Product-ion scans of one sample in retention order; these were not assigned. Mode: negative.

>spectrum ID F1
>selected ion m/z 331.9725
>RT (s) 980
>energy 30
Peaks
[113.1506,7%]
[118.1206,7%]
[128.0093,48%]
[160.0078,7%]
[195.9845,11%]
[195.9969,7%]
[210.2648,100%]
[217.9796,19%]

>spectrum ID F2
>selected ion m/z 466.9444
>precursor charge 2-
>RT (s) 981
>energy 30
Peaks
[75.3841,7%]
[87.0439,18%]
[139.9506,7%]
[141.9354,7%]
[150.2433,7%]
[210.5375,14%]
[210.5474,100%]
[262.9273,8%]
[289.0320,7%]
[296.9533,7%]
[302.5891,10%]
[302.6091,15%]
[321.6320,7%]
[371.7428,7%]
[423.4203,59%]
[437.4364,36%]
[464.1832,7%]
[485.6188,7%]
[504.9002,7%]
[529.5091,7%]
[558.3848,7%]
[710.5949,9%]

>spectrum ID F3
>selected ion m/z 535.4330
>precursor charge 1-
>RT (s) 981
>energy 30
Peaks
[67.0433,13%]
[67.9011,14%]
[153.0583,14%]
[190.9527,15%]
[210.7730,100%]
[210.7859,92%]
[218.1677,14%]
[237.9031,14%]
[378.4217,15%]
[432.8047,16%]
[467.4486,31%]
[492.6766,18%]

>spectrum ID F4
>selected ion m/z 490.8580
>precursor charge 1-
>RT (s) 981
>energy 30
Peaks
[92.8723,49%]
[175.8838,42%]
[192.1435,44%]
[210.7610,100%]
[210.7853,45%]
[241.2997,51%]
[259.0933,48%]
[264.1270,48%]
[326.2617,46%]
[393.3737,53%]

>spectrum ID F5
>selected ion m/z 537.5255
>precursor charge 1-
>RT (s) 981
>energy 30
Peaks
[59.0127,100%]
[84.0245,5%]
[86.9734,6%]
[109.0921,5%]
[146.1645,5%]
[217.7943,5%]
[219.2234,6%]
[320.2037,5%]
[404.3613,5%]
[507.5141,44%]
[537.5239,74%]

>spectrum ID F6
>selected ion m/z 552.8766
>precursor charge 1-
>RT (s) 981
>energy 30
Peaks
[50.0341,20%]
[59.0128,100%]
[73.0235,20%]
[85.9246,22%]
[91.0211,63%]
[91.9592,20%]
[122.8776,21%]
[139.9707,24%]
[181.8136,22%]
[232.0143,25%]
[261.8488,22%]
[322.3841,25%]
[485.5003,24%]
[522.5348,45%]
[537.4724,57%]
[541.7262,24%]

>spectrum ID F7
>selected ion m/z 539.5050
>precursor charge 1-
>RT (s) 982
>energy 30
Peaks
[50.9932,12%]
[57.9619,13%]
[59.0128,14%]
[91.0210,50%]
[212.0838,14%]
[254.7937,14%]
[523.4536,43%]
[539.5036,100%]

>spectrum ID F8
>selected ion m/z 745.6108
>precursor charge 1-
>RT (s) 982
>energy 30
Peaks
[61.9871,77%]
[90.1247,73%]
[96.8593,67%]
[152.0943,70%]
[168.9167,83%]
[380.3299,71%]
[663.3371,100%]

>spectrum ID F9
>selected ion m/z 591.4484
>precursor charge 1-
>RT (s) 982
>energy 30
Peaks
[61.9873,63%]
[96.9531,44%]
[98.8889,46%]
[195.1688,51%]
[199.2082,53%]
[301.3418,52%]
[493.5006,57%]
[523.5092,100%]
[561.9166,51%]
[584.9186,62%]

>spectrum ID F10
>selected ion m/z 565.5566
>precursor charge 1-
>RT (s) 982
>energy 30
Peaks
[56.9279,6%]
[59.0127,100%]
[82.0218,8%]
[91.0208,11%]
[133.8460,7%]
[250.1407,8%]
[297.9799,8%]
[365.1785,8%]
[470.9596,8%]
[489.0213,7%]
[535.5437,37%]
[565.5549,47%]

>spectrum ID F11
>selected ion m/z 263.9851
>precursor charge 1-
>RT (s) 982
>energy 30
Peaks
[61.9873,5%]
[128.0092,100%]

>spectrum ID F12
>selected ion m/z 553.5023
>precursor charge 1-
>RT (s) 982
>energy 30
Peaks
[74.8902,17%]
[74.9895,22%]
[91.0210,100%]
[120.9107,18%]
[184.8219,16%]
[192.1920,18%]
[226.9597,17%]
[323.0795,19%]
[328.7433,17%]
[347.1469,17%]
[351.7583,17%]
[436.2009,18%]
[450.1580,17%]
[528.7767,17%]
[537.4708,97%]
[553.5087,36%]

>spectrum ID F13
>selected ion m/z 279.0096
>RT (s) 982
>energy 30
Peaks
[128.0092,100%]
[232.9250,6%]

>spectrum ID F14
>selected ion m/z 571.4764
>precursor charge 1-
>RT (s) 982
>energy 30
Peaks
[50.9772,8%]
[84.9401,10%]
[84.9921,8%]
[102.8840,8%]
[104.9885,9%]
[111.9365,8%]
[115.8983,9%]
[210.2302,100%]
[210.2430,43%]
[249.2032,9%]
[397.9954,9%]
[440.0362,8%]
[522.5739,9%]
[523.0665,9%]
[549.5822,9%]

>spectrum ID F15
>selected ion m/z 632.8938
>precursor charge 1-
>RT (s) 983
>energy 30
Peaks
[103.0137,25%]
[104.1231,24%]
[115.9199,38%]
[158.9747,38%]
[175.8873,29%]
[183.0502,32%]
[193.9461,26%]
[210.1912,30%]
[210.2148,100%]
[210.2356,76%]
[217.8510,26%]
[328.9156,28%]
[546.0570,33%]

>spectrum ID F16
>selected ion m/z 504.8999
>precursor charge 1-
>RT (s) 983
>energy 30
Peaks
[85.0299,89%]
[244.1584,90%]
[257.8089,100%]
[266.0709,94%]
[302.1469,96%]

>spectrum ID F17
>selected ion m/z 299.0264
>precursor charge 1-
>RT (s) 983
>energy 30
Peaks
[58.9904,8%]
[59.0128,16%]
[93.9372,9%]
[113.8384,8%]
[113.8606,9%]
[146.9130,8%]
[210.2303,46%]
[210.2430,100%]
[270.8475,9%]
[282.9951,68%]
[299.0266,79%]

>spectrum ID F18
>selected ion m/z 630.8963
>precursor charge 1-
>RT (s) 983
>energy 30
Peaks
[52.9583,29%]
[71.0491,31%]
[78.8990,35%]
[87.9458,30%]
[113.9178,29%]
[121.0312,30%]
[160.1037,35%]
[210.1974,31%]
[210.2222,100%]
[210.2443,58%]
[252.1796,31%]

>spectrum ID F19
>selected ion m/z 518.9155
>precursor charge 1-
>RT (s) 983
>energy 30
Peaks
[73.9314,81%]
[263.8990,84%]
[296.3012,86%]
[459.3357,100%]

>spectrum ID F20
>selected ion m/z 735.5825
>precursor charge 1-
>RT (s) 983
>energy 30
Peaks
[94.9900,74%]
[146.9108,64%]
[207.9311,61%]
[308.1266,60%]
[354.3543,64%]
[466.2463,70%]
[500.8699,68%]
[507.8516,66%]
[510.9187,68%]
[569.6364,74%]
[700.2226,100%]

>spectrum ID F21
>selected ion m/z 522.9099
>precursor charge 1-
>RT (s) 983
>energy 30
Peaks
[59.0127,100%]
[73.8849,12%]
[85.9482,10%]
[108.0741,10%]
[157.9595,12%]
[275.3468,15%]
[362.1434,11%]
[479.4839,31%]
[493.4990,36%]

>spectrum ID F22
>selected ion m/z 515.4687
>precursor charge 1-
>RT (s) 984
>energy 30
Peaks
[53.9896,49%]
[68.9376,42%]
[133.0354,45%]
[163.9987,50%]
[210.7539,100%]
[253.1077,46%]
[288.3150,46%]
[300.8573,55%]
[308.9649,52%]
[422.2470,51%]

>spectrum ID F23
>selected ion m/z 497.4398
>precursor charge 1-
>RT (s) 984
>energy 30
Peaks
[59.0128,21%]
[62.9760,10%]
[72.9923,10%]
[75.0078,12%]
[83.0569,9%]
[91.0210,76%]
[93.0005,11%]
[129.1250,10%]
[131.1434,9%]
[141.8493,9%]
[284.9407,12%]
[399.7758,10%]
[451.3348,10%]
[481.4085,100%]

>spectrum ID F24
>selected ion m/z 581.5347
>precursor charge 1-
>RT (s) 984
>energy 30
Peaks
[54.9831,18%]
[55.9717,20%]
[59.0128,18%]
[74.9895,21%]
[91.0210,89%]
[91.0701,20%]
[197.1443,19%]
[212.7838,19%]
[226.1634,22%]
[462.4886,23%]
[565.5031,100%]
[581.5416,38%]

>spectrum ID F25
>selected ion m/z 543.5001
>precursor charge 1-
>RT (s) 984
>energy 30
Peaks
[90.1146,10%]
[169.0196,12%]
[210.8207,100%]
[210.8331,32%]
[212.8112,12%]
[216.1382,11%]
[297.0242,14%]
[302.7676,11%]
[360.4269,12%]
[440.4593,12%]
[541.0425,10%]

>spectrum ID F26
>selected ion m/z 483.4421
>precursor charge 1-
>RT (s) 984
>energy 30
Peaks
[52.8938,5%]
[58.0301,5%]
[59.0128,7%]
[65.0325,5%]
[67.0454,5%]
[72.9922,8%]
[75.0078,9%]
[85.0284,7%]
[86.1017,5%]
[91.0211,11%]
[130.0419,5%]
[134.8303,5%]
[210.0886,5%]
[247.7426,5%]
[345.8817,6%]
[351.8227,5%]
[467.3930,9%]
[483.4424,100%]

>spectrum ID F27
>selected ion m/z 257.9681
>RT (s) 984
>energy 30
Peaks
[55.0845,6%]
[60.0556,5%]
[61.9579,5%]
[65.0708,6%]
[98.0785,5%]
[119.9668,5%]
[128.0092,100%]
[145.9408,9%]
[159.8864,6%]
[165.8648,6%]
[171.9554,12%]
[191.8223,6%]
[212.8249,34%]

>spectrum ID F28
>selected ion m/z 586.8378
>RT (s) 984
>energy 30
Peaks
[53.7911,31%]
[70.7969,29%]
[71.1904,29%]
[73.3232,29%]
[100.3143,33%]
[124.9682,30%]
[148.8651,29%]
[152.7715,36%]
[210.3248,47%]
[210.3318,56%]
[210.3536,55%]
[212.5901,29%]
[214.5841,100%]
[214.5949,42%]
[224.6087,28%]
[274.5487,33%]
[295.4028,37%]
[302.5972,91%]
[449.3860,34%]

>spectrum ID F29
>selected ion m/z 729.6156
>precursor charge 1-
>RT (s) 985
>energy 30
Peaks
[96.1093,79%]
[112.8567,74%]
[115.9197,72%]
[130.1030,76%]
[135.8911,100%]
[181.8558,82%]
[210.9551,83%]
[269.8121,72%]
[277.2596,79%]
[370.9154,70%]
[382.0966,77%]
[545.6506,78%]
[585.1505,77%]
[693.1351,84%]
[725.7276,86%]

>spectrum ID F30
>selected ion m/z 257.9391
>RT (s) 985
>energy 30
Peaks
[69.0129,2%]
[74.8964,1%]
[128.0092,27%]
[145.9406,3%]
[171.9555,6%]
[189.1433,1%]
[211.0088,18%]
[223.9844,1%]
[229.9729,2%]
[257.9390,100%]

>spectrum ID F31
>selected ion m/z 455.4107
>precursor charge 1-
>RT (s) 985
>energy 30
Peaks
[54.9319,5%]
[91.0209,12%]
[164.9642,6%]
[308.7138,5%]
[325.1843,8%]
[366.0377,5%]
[455.4100,100%]

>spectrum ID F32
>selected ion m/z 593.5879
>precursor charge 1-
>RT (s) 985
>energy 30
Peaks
[59.0127,100%]
[70.9167,17%]
[91.0210,23%]
[111.1070,14%]
[114.9438,16%]
[127.9056,17%]
[148.0217,18%]
[179.1311,15%]
[203.7787,15%]
[234.7577,15%]
[357.8635,19%]
[360.8229,18%]
[401.0392,16%]
[410.8476,18%]
[412.3578,20%]
[424.0593,16%]
[424.2262,19%]
[428.8954,16%]
[563.5771,46%]
[593.5886,40%]

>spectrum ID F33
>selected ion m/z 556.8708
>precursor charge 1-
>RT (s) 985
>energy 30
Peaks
[89.0959,23%]
[93.0167,100%]
[225.9500,19%]
[266.2127,20%]
[340.2318,20%]

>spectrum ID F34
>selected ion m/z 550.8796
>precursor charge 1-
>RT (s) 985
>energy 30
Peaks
[59.0128,100%]
[62.9587,49%]
[125.9922,41%]
[200.0197,42%]
[200.9112,38%]
[340.1580,46%]
[381.3914,51%]
[483.4408,59%]
[508.1577,46%]

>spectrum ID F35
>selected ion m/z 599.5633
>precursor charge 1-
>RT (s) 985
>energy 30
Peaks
[88.0172,90%]
[91.0211,100%]
[423.8151,94%]
[435.8046,98%]
[459.4312,92%]
[568.3627,99%]

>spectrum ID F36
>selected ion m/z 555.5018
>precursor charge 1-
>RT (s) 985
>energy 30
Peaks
[52.9732,5%]
[58.9162,6%]
[91.0210,12%]
[92.0198,5%]
[93.0166,45%]
[166.1956,5%]
[258.7762,6%]
[269.9615,6%]
[347.7517,5%]
[428.5189,6%]
[440.7318,6%]
[444.7644,7%]
[463.4512,8%]
[535.4907,15%]
[555.4982,100%]

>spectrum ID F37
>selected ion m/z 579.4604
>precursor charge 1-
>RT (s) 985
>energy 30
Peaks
[59.0127,100%]
[69.9667,17%]
[91.0211,16%]
[303.8744,17%]
[330.8339,18%]
[347.1225,18%]
[369.2992,17%]
[430.9639,17%]
[443.4956,17%]
[511.4705,24%]
[535.5455,25%]
[549.5612,31%]

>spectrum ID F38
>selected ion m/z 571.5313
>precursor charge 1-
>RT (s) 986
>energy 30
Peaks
[106.1433,86%]
[111.0831,85%]
[143.8926,92%]
[172.9314,90%]
[182.8833,100%]
[253.0035,86%]

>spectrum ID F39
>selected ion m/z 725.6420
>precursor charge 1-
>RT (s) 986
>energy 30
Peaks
[153.0993,64%]
[221.9501,66%]
[248.0438,72%]
[464.1184,67%]
[515.9215,74%]
[699.7974,100%]
[719.5522,67%]

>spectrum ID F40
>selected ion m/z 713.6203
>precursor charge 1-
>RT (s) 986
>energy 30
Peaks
[53.0185,78%]
[78.0225,84%]
[230.7793,81%]
[257.7505,89%]
[359.1939,93%]
[371.9030,90%]
[386.9374,86%]
[555.0372,93%]
[570.2420,100%]
[612.3383,93%]
[648.7231,96%]

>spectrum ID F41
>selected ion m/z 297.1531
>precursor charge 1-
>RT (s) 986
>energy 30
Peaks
[97.8970,1%]
[149.0087,1%]
[152.8531,1%]
[160.9752,1%]
[232.9245,1%]
[281.0161,2%]
[297.1529,100%]

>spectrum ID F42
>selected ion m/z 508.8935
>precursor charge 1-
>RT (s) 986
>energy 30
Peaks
[59.0127,100%]
[78.9923,5%]
[363.9709,5%]
[479.4838,44%]

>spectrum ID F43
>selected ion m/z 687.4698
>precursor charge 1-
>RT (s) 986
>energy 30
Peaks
[56.0831,48%]
[67.9773,42%]
[89.0315,44%]
[112.9847,100%]
[115.9198,88%]
[117.0239,58%]
[158.9743,48%]
[162.2038,69%]
[168.9532,45%]
[220.8153,45%]
[290.0153,41%]
[295.8984,44%]
[465.2312,48%]
[550.1133,44%]
[579.8754,47%]

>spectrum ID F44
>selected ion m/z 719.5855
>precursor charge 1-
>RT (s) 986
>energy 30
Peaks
[61.9873,87%]
[118.8960,88%]
[118.9911,73%]
[139.0027,88%]
[162.1987,79%]
[505.7700,92%]
[636.2081,100%]

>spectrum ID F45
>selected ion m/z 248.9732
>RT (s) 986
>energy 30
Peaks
[112.9846,4%]
[248.9731,100%]

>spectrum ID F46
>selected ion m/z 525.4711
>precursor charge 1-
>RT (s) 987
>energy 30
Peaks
[74.9896,13%]
[87.0680,8%]
[91.0209,78%]
[171.1974,7%]
[171.9275,8%]
[181.0135,8%]
[212.7861,54%]
[216.2277,8%]
[293.8506,8%]
[374.7688,8%]
[509.4391,100%]

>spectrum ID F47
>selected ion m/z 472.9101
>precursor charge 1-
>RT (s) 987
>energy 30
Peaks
[118.0000,100%]
[254.9569,96%]
[431.3229,90%]

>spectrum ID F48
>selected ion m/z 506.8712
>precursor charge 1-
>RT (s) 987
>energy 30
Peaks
[55.0272,76%]
[107.0001,76%]
[149.1735,80%]
[160.0186,92%]
[181.9969,85%]
[218.7955,85%]
[249.1909,94%]
[253.7435,80%]
[372.2926,83%]
[439.4114,100%]

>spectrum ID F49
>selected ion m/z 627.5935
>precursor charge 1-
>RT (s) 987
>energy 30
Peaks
[66.9856,80%]
[91.0210,98%]
[207.1850,88%]
[207.9103,77%]
[256.3232,81%]
[272.1680,83%]
[278.1763,83%]
[407.8567,100%]

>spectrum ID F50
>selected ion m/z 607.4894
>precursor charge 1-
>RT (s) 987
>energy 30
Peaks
[59.0128,100%]
[61.9873,39%]
[91.0210,34%]
[130.8746,35%]
[135.1065,37%]
[136.9926,34%]
[251.8498,36%]
[441.3881,35%]
[509.8683,37%]
[563.5788,39%]
[571.3256,47%]

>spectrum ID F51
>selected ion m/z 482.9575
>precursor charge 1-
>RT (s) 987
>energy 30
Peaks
[59.0127,100%]
[91.0209,44%]
[130.9707,22%]
[182.0071,21%]
[194.2442,21%]
[196.8256,21%]
[279.9957,21%]
[297.9837,22%]
[422.3205,22%]
[439.4083,22%]
[467.3904,30%]

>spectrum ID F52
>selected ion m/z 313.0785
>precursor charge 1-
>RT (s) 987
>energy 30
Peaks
[59.0127,6%]
[91.0210,100%]
[138.1698,4%]
[212.1591,32%]
[228.0066,4%]
[271.2756,4%]
[305.1488,5%]

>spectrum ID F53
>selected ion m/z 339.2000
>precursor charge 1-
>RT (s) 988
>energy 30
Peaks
[86.0542,2%]
[114.0781,2%]
[131.0303,2%]
[142.0348,2%]
[202.9660,2%]
[210.8790,9%]
[210.8920,14%]
[224.7798,2%]
[228.0763,2%]
[339.1999,100%]

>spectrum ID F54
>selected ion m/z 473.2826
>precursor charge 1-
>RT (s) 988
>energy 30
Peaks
[62.0250,3%]
[119.8572,4%]
[164.9413,3%]
[179.0779,3%]
[269.7242,3%]
[473.2824,100%]

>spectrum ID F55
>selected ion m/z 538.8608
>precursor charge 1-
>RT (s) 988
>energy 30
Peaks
[59.0127,100%]
[91.0209,19%]
[199.1010,13%]
[238.1335,13%]
[492.5218,13%]
[508.5187,46%]

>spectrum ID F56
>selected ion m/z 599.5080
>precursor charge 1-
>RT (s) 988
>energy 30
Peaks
[71.0288,81%]
[91.0210,100%]
[102.9400,82%]
[195.1009,94%]
[265.2530,94%]
[443.8176,85%]
[539.1092,94%]

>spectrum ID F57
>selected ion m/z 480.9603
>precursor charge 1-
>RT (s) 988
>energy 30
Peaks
[59.0127,100%]
[79.1048,5%]
[97.8719,4%]
[167.8420,4%]
[191.8765,5%]
[210.8236,9%]
[210.8498,5%]
[283.9864,5%]
[309.0216,6%]
[317.6902,5%]
[344.8759,5%]
[409.3118,9%]
[451.4525,49%]

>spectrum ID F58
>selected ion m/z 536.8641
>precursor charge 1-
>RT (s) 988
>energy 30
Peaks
[59.0127,100%]
[69.0954,17%]
[103.0523,15%]
[123.1655,14%]
[124.1265,13%]
[141.8903,15%]
[194.9065,13%]
[507.5138,27%]
[524.4779,17%]

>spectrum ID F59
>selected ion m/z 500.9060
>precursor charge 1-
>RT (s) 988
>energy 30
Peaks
[93.0168,100%]
[127.0250,54%]
[172.8091,53%]
[303.1837,70%]
[369.3512,68%]
[483.3885,76%]

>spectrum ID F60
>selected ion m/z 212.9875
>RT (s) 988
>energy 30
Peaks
[107.0783,4%]
[112.9846,13%]
[118.9232,27%]
[128.0091,100%]
[152.9855,4%]
[166.9930,5%]
[168.9888,37%]
[169.1227,4%]
[171.1348,4%]
[210.2479,17%]
[210.2566,53%]

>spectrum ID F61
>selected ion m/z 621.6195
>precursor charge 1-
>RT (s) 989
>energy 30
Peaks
[59.0128,40%]
[91.0209,17%]
[92.0203,12%]
[136.0887,12%]
[152.9846,13%]
[190.9693,13%]
[210.7873,30%]
[210.7952,54%]
[210.8076,100%]
[210.8199,16%]
[298.2545,12%]
[379.3968,13%]
[398.2107,17%]
[399.6878,17%]
[479.9526,17%]
[611.2020,15%]
[621.6204,30%]

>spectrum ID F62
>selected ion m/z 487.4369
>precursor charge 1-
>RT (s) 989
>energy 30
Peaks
[55.9757,38%]
[58.0677,28%]
[110.0775,31%]
[193.8388,32%]
[210.7623,32%]
[210.7851,100%]
[243.8858,34%]

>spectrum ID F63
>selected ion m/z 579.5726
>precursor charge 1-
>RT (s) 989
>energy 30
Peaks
[50.9218,18%]
[56.9773,17%]
[59.0127,55%]
[76.9594,19%]
[78.8732,16%]
[85.9067,17%]
[91.0209,27%]
[94.0882,17%]
[185.0311,18%]
[218.7871,18%]
[396.1660,19%]
[484.4109,19%]
[535.5464,27%]
[579.5737,100%]

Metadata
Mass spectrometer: Thermo Q Exactive HF-X Orbitrap
Run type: pooled QC
Method: reversed phase C30, polarity switching
This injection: material: Blood (plasma); sample source: Plasma VLDL Fraction; chromatography: Reversed phase; Thermo Accucore C30 (150 x 2.1 mm, 2.6 µm); sec fraction: QC Pool
Study: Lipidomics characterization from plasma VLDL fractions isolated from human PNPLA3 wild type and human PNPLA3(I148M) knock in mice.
